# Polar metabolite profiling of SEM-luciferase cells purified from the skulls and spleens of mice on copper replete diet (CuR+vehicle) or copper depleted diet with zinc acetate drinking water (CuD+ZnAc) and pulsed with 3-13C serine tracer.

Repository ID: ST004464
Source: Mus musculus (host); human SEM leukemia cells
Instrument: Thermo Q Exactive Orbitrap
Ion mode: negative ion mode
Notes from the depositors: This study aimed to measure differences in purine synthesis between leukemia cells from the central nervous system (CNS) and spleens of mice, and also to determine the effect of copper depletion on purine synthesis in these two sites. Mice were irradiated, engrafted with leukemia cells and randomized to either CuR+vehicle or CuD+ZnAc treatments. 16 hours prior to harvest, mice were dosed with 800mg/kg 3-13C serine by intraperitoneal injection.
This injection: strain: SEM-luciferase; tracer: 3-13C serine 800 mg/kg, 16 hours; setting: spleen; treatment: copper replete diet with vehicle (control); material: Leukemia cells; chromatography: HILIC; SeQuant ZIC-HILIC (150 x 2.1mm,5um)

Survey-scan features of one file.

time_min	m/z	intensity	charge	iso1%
2.85	106.041	3.4e6	-	-
2.85	490.882	2.3e6	-	-
2.85	204.979	1.8e6	-	-
2.85	414.920	1.3e6	-	-
2.85	106.736	8.6e5	-	-
2.85	127.976	8.3e5	-	-
2.85	127.964	7.6e5	-	-
2.87	187.948	1.7e6	-	-
2.87	137.978	1.5e6	-	-
2.87	335.947	1.3e6	-	-
2.87	213.963	8.3e5	-	-
2.89	137.008	2.2e6	-	-
2.89	190.970	2.0e6	-	-
2.89	229.950	9.4e5	-	-
2.89	123.015	8.3e5	-	-
2.91	143.967	2.2e6	-	-
2.91	417.952	1.5e6	-	-
2.93	618.957	2.9e6	-	-
2.93	171.962	1.8e6	-	-
2.93	707.145	1.3e6	-	-
2.93	110.987	1.0e6	-	-
2.95	172.954	1.8e6	-	-
2.96	199.949	2.2e6	-	-
2.96	174.984	1.5e6	-	-
2.98	84.975	3.3e6	-	-
2.98	844.897	2.9e6	-	-
2.98	105.022	2.6e6	-	-
2.98	302.967	2.5e6	-	-
2.98	169.988	2.3e6	-	-
2.98	185.961	2.1e6	-	-
3.00	156.966	3.3e6	-	-
3.02	181.992	2.1e6	-	-
3.02	97.983	1.5e6	-	-
3.02	343.968	1.5e6	-	-
3.04	126.990	1.3e6	-	-
3.06	170.980	2.5e6	-	-
3.06	154.994	2.2e6	-	-
3.06	83.991	2.1e6	-	-
3.08	174.015	2.0e6	-	-
3.10	394.924	3.1e6	-	-
